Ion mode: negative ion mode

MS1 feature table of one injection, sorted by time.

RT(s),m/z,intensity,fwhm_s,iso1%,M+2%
468,344.865,6.1e0,10,-,-
469,156.898,3.2e1,7,-,-
469,248.938,1.5e1,7,-,-
470,262.823,1.3e1,6,-,-
472,305.784,9.1e0,11,-,-
472,365.200,7.1e0,6,-,-
473,244.854,9.9e0,9,-,-
474,304.787,1.2e1,5,-,-
474,101.970,7.1e0,23,-,-
474,103.920,6.1e0,6,-,-
475,148.901,1.1e1,20,-,-
476,102.950,1.2e1,9,-,-
476,190.893,8.1e0,10,-,-
478,136.898,8.1e0,14,-,-
478,190.935,4.1e0,5,-,-
479,220.829,7.1e0,12,-,-
479,494.232,6.2e0,8,-,-
479,451.716,3.5e0,10,-,-
480,239.900,7.1e0,5,-,-
480,237.877,5.1e0,10,-,-
481,137.009,1.2e1,15,-,-
481,259.825,8.1e0,8,-,-
481,154.946,5.1e0,4,-,-
482,401.814,9.1e0,11,-,-
482,245.823,6.2e0,13,-,-
483,112.987,9.1e0,4,-,-
484,270.868,9.1e0,15,-,-
484,199.855,4.1e0,12,-,-
485,569.261,3.0e1,10,-,-
485,140.904,1.8e1,12,-,-
485,174.869,1.4e1,20,-,-
486,140.899,1.6e1,14,-,-
486,246.936,1.2e1,9,-,-
486,261.823,6.1e0,6,-,-
487,590.312,1.8e1,15,-,-
487,100.937,1.2e1,11,-,-
488,250.943,1.4e1,10,-,-
488,202.894,8.1e0,6,-,-
488,305.084,5.6e0,9,-,-
489,118.925,9.1e0,12,-,-
490,555.283,1.7e1,7,-,-
490,100.935,1.6e1,27,-,-
490,117.931,1.1e1,8,-,-
490,259.821,1.0e1,8,-,-
490,177.865,4.8e0,5,-,-
491,616.317,8.1e0,8,-,-
491,146.940,8.0e0,7,-,-
492,395.249,7.7e0,13,-,-
493,145.900,1.1e1,13,-,-
493,617.287,4.1e0,7,-,-
494,146.899,3.0e1,54,-,-
494,615.298,2.1e1,9,-,-
494,531.280,5.1e0,10,-,-
495,304.787,1.5e1,5,-,-
495,176.848,1.1e1,14,-,-
497,143.899,1.7e1,10,-,-
497,184.889,1.2e1,6,-,-
497,307.788,1.0e1,7,-,-
497,305.779,1.0e1,15,-,-
497,117.926,9.4e0,20,-,-
497,306.853,4.1e0,8,-,-
499,166.894,6.1e0,7,-,-
499,175.872,3.2e0,10,-,-
500,104.929,4.1e0,7,-,-
502,102.954,1.2e1,5,-,-
502,362.726,4.1e0,7,-,-
502,672.559,3.0e0,8,-,-
505,164.897,2.6e1,9,-,-
505,102.941,1.2e1,10,-,-
505,245.819,5.1e0,9,-,-
505,242.863,5.1e0,11,-,-
506,746.374,4.1e0,7,-,-
507,142.890,1.7e1,10,-,-
507,188.888,1.0e1,4,-,-
507,190.925,4.1e0,8,-,-
508,250.946,1.3e1,11,-,-
508,134.895,5.8e0,13,-,-
508,605.270,4.4e0,12,-,-
509,246.936,9.1e0,9,-,-
509,103.918,8.1e0,16,-,-
510,192.885,5.1e0,7,-,-
511,322.209,1.7e1,10,-,-
511,118.931,1.2e1,9,-,-
511,244.863,9.1e0,8,-,-
511,322.756,6.1e0,8,-,-
511,163.890,4.1e0,9,-,-
512,174.863,1.6e1,10,-,-
512,310.799,4.1e0,4,-,-
513,143.900,2.0e1,6,-,-
513,240.865,1.2e1,12,-,-
514,447.330,1.9e1,9,-,-
514,118.926,6.1e0,11,-,-
516,104.933,5.1e0,13,-,-
516,316.748,3.0e0,5,-,-
517,305.794,1.1e1,6,-,-
517,202.891,8.1e0,11,-,-
517,112.991,6.1e0,8,-,-
518,144.895,2.6e1,51,-,-
518,270.867,1.5e1,15,-,-
518,403.309,1.0e1,6,-,-
518,137.011,1.0e1,18,-,-
518,318.983,5.1e0,8,-,-
519,270.862,1.1e1,12,-,-
520,145.904,1.2e1,7,-,-
522,164.894,3.2e1,47,-,-
522,246.941,1.1e1,7,-,-
522,220.840,7.1e0,10,-,-
523,242.868,1.2e1,9,-,-
524,102.954,9.8e0,6,-,-
525,298.809,7.1e0,6,-,-
525,317.764,3.0e0,8,-,-
526,184.894,6.1e0,8,-,-
528,142.894,2.0e1,4,-,-
530,148.904,1.4e1,35,-,-
531,187.889,8.1e0,16,-,-
531,118.930,6.8e0,8,-,-
531,103.921,6.1e0,17,-,-
533,143.899,1.8e1,14,-,-
533,260.821,9.1e0,6,-,-
533,169.876,7.1e0,9,-,-
534,259.823,8.1e0,11,-,-
535,270.862,6.1e0,5,-,-
536,156.894,2.6e1,16,-,-
536,635.022,2.2e1,7,-,-
536,145.903,1.5e1,5,-,-
537,178.845,1.9e1,23,-,-
538,637.014,1.4e1,10,-,-
538,217.828,7.1e0,7,-,-
539,447.135,8.1e0,8,-,-
539,340.864,6.1e0,8,-,-
540,510.037,4.1e0,7,-,-
541,161.897,2.1e1,5,-,-
541,250.947,8.2e0,11,-,-
541,316.876,6.1e0,10,-,-
541,112.989,6.1e0,8,-,-
542,174.867,1.6e1,9,-,-
542,782.935,1.2e1,9,-,-
543,100.935,1.9e1,14,-,-
543,140.903,1.7e1,13,-,-
543,177.890,7.1e0,11,-,-
544,134.897,9.1e0,6,-,-
544,270.871,9.1e0,11,-,-
544,628.985,6.0e0,12,-,-
544,676.979,5.1e0,5,-,-
545,174.862,1.6e1,18,-,-
545,527.075,1.1e1,6,-,-
546,200.895,2.4e1,53,-,-
546,305.792,6.2e0,14,-,-
546,628.997,6.1e0,10,-,-
548,344.866,7.4e0,9,-,-
548,137.013,7.1e0,11,-,-
549,637.027,1.4e1,6,-,-
549,118.928,1.2e1,4,-,-
549,199.855,6.1e0,13,-,-
550,531.086,3.0e1,14,-,-
550,146.897,2.3e1,16,-,-
550,260.821,1.1e1,8,-,-
550,262.823,1.1e1,10,-,-
551,145.899,1.3e1,8,-,-
551,529.073,1.3e1,6,-,-
551,248.941,1.2e1,9,-,-
551,261.813,5.1e0,7,-,-
552,134.892,8.3e0,9,-,-
553,117.929,1.3e1,7,-,-
553,270.863,1.0e1,6,-,-
553,201.892,7.1e0,7,-,-
553,216.825,5.1e0,7,-,-
555,142.896,1.5e1,9,-,-
555,102.945,1.4e1,15,-,-
555,163.895,3.0e0,12,-,-
556,293.178,3.0e1,8,12,-
556,417.317,1.2e1,8,-,-
556,240.868,1.0e1,13,-,-
557,236.103,2.4e1,10,-,-
557,457.795,4.1e0,12,-,-
558,236.109,2.4e1,10,-,-
559,188.879,9.1e0,12,-,-
561,216.837,4.1e0,5,-,-
562,250.943,1.2e1,20,-,-
562,184.887,8.1e0,13,-,-
562,104.928,5.1e0,7,-,-
563,137.009,1.2e1,21,-,-
563,219.858,5.1e0,10,-,-
563,101.939,4.1e0,10,-,-
564,248.942,1.1e1,11,-,-
564,304.786,8.9e0,9,-,-
566,246.858,8.1e0,12,-,-
566,306.783,8.1e0,9,-,-
566,259.821,6.1e0,5,-,-
567,174.867,1.7e1,32,-,-
567,344.859,1.0e1,11,-,-
568,145.899,1.1e1,12,-,-
568,218.986,3.0e0,10,-,-
569,118.927,7.1e0,7,-,-
570,146.899,2.8e1,17,-,-
570,142.893,1.8e1,11,-,-
570,178.846,1.7e1,28,-,-
570,134.894,7.6e0,10,-,-
570,114.939,7.1e0,10,-,-
571,202.890,6.1e0,10,-,-
572,260.828,1.0e1,10,-,-
573,248.945,9.1e0,6,-,-
574,176.854,1.2e1,10,-,-
575,368.975,2.5e1,24,-,-
575,103.924,7.1e0,8,-,-
576,145.902,2.0e1,7,-,-
576,101.968,1.1e1,16,-,-
578,159.893,2.7e1,10,-,-
579,148.906,9.1e0,6,-,-
579,168.993,6.1e0,15,-,-
581,368.975,2.5e1,24,-,-
581,112.987,8.1e0,10,-,-
582,240.866,9.6e0,5,-,-
582,245.819,3.1e0,10,-,-
584,250.942,8.3e0,17,-,-
584,184.892,6.1e0,8,-,-
585,148.898,9.1e0,5,-,-
585,168.998,7.8e0,8,-,-
586,103.925,5.1e0,7,-,-
587,101.934,7.1e0,8,-,-
590,158.892,2.9e1,21,-,-
590,137.012,9.7e0,12,-,-
590,112.984,8.5e0,23,-,-
592,140.902,1.5e1,20,-,-
592,244.867,9.6e0,7,-,-
592,118.928,7.1e0,15,-,-
593,103.917,3.0e0,7,-,-
594,161.893,2.6e1,32,-,-
594,148.902,1.0e1,12,-,-
594,243.865,7.1e0,8,-,-
594,199.852,7.1e0,8,-,-
594,322.745,6.4e0,10,-,-
595,144.900,2.6e1,10,-,-
595,117.929,1.4e1,9,-,-
595,259.823,8.1e0,9,-,-
596,163.889,8.2e0,4,-,-
596,101.968,7.1e0,7,-,-
597,192.887,5.1e0,9,-,-
598,201.892,7.1e0,4,-,-
598,574.718,3.0e0,6,-,-
598,296.792,3.0e0,8,-,-
599,134.893,1.0e1,11,-,-
602,158.894,2.5e1,44,-,-
602,102.972,4.1e0,11,-,-
603,100.937,1.4e1,9,-,-
604,240.862,9.7e0,11,-,-
605,144.894,1.9e1,16,-,-
605,143.900,1.4e1,11,-,-
605,571.341,1.0e1,13,-,-
605,302.784,1.0e1,16,-,-
606,161.892,2.8e1,16,-,-
607,142.893,1.2e1,11,-,-
607,190.891,1.0e1,8,-,-
608,104.932,6.1e0,7,-,-
609,200.893,2.3e1,17,-,-
611,156.896,3.0e1,44,-,-
611,159.896,2.9e1,4,-,-
611,615.373,1.3e1,7,-,-
611,260.824,1.1e1,8,-,-
611,240.868,8.8e0,6,-,-
612,102.943,1.4e1,9,-,-
612,145.898,1.1e1,20,-,-
612,270.866,1.0e1,10,-,-
612,144.924,7.1e0,6,-,-
613,146.896,1.9e1,6,-,-
613,140.902,1.6e1,9,-,-
614,164.895,2.5e1,48,-,-
614,136.891,8.1e0,7,-,-
615,246.854,8.1e0,6,-,-
615,485.288,6.5e0,5,-,-
615,101.969,5.9e0,12,-,-
616,562.325,1.9e1,6,-,-
616,125.931,4.1e0,10,-,-
617,112.984,1.3e1,6,-,-
617,178.848,1.1e1,4,-,-
617,262.814,1.1e1,6,-,-
617,167.879,5.7e0,22,-,-
620,201.891,1.0e1,6,-,-
620,134.895,6.1e0,5,-,-
620,318.750,5.1e0,9,-,-
622,159.896,2.8e1,17,-,-
623,516.311,3.1e1,11,33,-
623,474.260,2.2e1,10,-,-
623,144.899,1.7e1,11,-,-
623,265.145,5.1e0,7,-,-
625,161.894,2.9e1,24,-,-
625,146.902,2.8e1,13,-,-
625,176.857,1.3e1,10,-,-
625,202.897,7.6e0,8,-,-
625,485.295,5.1e0,10,-,-
626,563.313,1.0e1,7,-,-
627,140.897,1.2e1,19,-,-
627,129.934,4.1e0,9,-,-
630,137.010,1.5e1,38,-,-
630,475.290,4.1e0,8,-,-
631,593.275,3.3e1,5,-,-
631,200.891,2.4e1,7,-,-
631,265.150,1.0e1,5,-,-
631,103.920,6.1e0,7,-,-
632,734.468,1.5e1,21,-,-
632,503.291,8.1e0,9,-,-
632,201.895,6.1e0,11,-,-
633,229.184,7.1e0,10,-,-
634,200.896,2.4e1,19,-,-
634,187.888,6.1e0,9,-,-
635,143.900,1.5e1,27,-,-
636,137.007,1.3e1,12,-,-
636,246.941,4.1e0,9,-,-
637,394.228,2.2e1,7,-,-
637,474.269,1.7e1,14,-,-
637,142.892,1.4e1,16,-,-
638,117.930,1.7e1,33,-,-
638,178.843,1.2e1,8,-,-
638,250.945,5.1e0,7,-,-
638,167.974,5.1e0,28,-,-
639,158.892,2.1e1,15,-,-
639,202.894,9.2e0,13,-,-
640,160.895,2.7e1,10,-,-
640,125.929,1.0e1,5,-,-
640,136.894,7.6e0,16,-,-
640,167.876,6.7e0,10,-,-
641,322.753,8.6e0,8,-,-
643,148.903,1.1e1,29,-,-
643,145.903,1.0e1,13,-,-
643,735.477,9.1e0,6,-,-
643,562.334,8.1e0,4,-,-
644,217.834,5.9e0,10,-,-
645,340.859,6.1e0,6,-,-
645,104.926,3.4e0,14,-,-
646,112.985,1.0e1,14,-,-
647,481.278,2.7e1,5,-,-
647,525.313,2.2e1,14,-,-
648,177.861,9.1e0,7,-,-
649,531.744,4.1e0,8,-,-
649,180.840,4.1e0,8,-,-
650,118.927,1.3e1,11,-,-
650,204.892,6.1e0,10,-,-
651,145.899,1.1e1,12,-,-
652,202.900,8.1e0,5,-,-
653,164.897,2.4e1,23,21,-
653,136.896,7.1e0,16,-,-
654,146.897,1.9e1,8,-,-
654,146.937,7.2e0,14,-,-
655,200.895,2.8e1,20,-,-
655,853.427,4.1e0,7,-,-
656,112.990,7.1e0,8,-,-
657,101.965,7.1e0,10,-,-
658,104.934,6.1e0,5,-,-
658,113.927,5.1e0,9,-,-
659,159.894,3.1e1,57,-,-
659,161.894,2.8e1,29,-,-
659,734.488,1.8e1,13,-,-
659,142.888,1.4e1,10,-,-
660,160.893,3.3e1,33,-,-
660,708.435,5.1e0,6,-,-
661,145.898,1.0e1,10,-,-
661,485.281,8.1e0,9,-,-
661,125.929,7.1e0,9,-,-
662,134.895,1.1e1,7,-,-
662,186.932,3.0e0,5,-,-
663,114.938,9.8e0,7,-,-
665,188.884,6.6e0,11,-,-
667,243.203,3.0e0,5,-,-
668,476.281,2.8e1,7,36,-
668,160.891,1.8e1,8,-,-
668,101.931,7.1e0,9,-,-
668,240.864,7.1e0,18,-,-
668,136.898,6.4e0,6,-,-
668,167.877,5.1e0,14,-,-
669,735.507,1.3e1,4,-,-
671,134.901,1.0e1,8,-,-
672,564.330,3.2e1,17,-,-
672,504.313,2.5e1,9,-,-
672,176.851,1.4e1,16,-,-
672,143.897,1.3e1,12,-,-
677,277.142,1.5e1,6,-,-
677,178.841,1.3e1,7,-,-
677,485.282,1.1e1,6,-,-
677,145.902,1.1e1,28,-,-
681,156.894,2.0e1,8,-,-
681,344.867,8.1e0,5,-,-
681,154.949,6.1e0,9,-,-
683,735.498,1.7e1,8,-,-
683,296.793,7.1e0,6,-,-
684,160.895,2.4e1,6,-,-
684,187.888,8.1e0,14,-,-
684,246.936,5.1e0,13,-,-
684,742.458,4.1e0,7,-,-
685,164.895,2.4e1,11,-,-
685,143.901,9.7e0,8,-,-
685,244.866,6.1e0,9,-,-
686,144.925,8.1e0,11,-,-
687,136.893,7.1e0,15,-,-
687,172.864,6.1e0,7,-,-
687,238.861,4.1e0,12,-,-
688,134.895,1.2e1,10,-,-
688,504.308,7.6e0,6,-,-
688,188.889,5.1e0,8,-,-
689,178.845,1.6e1,10,-,-
689,596.304,1.4e1,8,-,-
